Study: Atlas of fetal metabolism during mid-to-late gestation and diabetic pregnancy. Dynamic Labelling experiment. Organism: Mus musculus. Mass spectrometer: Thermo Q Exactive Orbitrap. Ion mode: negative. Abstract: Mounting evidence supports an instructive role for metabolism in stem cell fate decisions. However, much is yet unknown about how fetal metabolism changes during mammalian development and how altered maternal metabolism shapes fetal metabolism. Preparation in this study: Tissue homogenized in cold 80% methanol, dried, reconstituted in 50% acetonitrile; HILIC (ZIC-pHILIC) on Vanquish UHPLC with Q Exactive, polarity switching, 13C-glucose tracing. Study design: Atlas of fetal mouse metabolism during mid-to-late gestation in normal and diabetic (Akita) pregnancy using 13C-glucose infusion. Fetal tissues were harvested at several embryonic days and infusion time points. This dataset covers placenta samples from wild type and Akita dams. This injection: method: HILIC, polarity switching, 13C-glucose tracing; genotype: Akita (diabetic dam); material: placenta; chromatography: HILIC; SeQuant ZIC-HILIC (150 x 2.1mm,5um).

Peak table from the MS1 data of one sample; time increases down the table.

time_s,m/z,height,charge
1606,125.8987,8.4e3,-
1610,686.2739,9.7e3,-
1610,325.1546,7.6e3,-
1613,108.0196,1.2e4,-
1613,134.0708,1.0e4,-
1613,130.9911,9.6e3,-
1613,932.6900,8.3e3,-
1613,121.0645,8.3e3,-
1613,127.0134,7.4e3,-
1616,743.2549,1.0e4,-
1616,241.0709,7.6e3,-
1620,532.9374,8.4e3,-
1620,114.9566,7.9e3,-
1623,108.0201,9.9e3,-
1623,88.0389,7.3e3,-
1626,111.0073,8.4e3,-
1630,145.0499,2.9e4,-
1630,164.0451,1.1e4,-
1630,230.9851,9.4e3,-
1630,653.7890,7.8e3,-
1633,802.7368,1.1e4,-
1633,792.7375,6.8e3,-
1636,241.1434,8.1e3,-
1640,130.0940,7.7e3,-
1640,85.0029,7.4e3,-
1646,118.0075,8.5e3,-
1650,858.7088,7.4e3,-
1653,658.7634,7.0e3,-
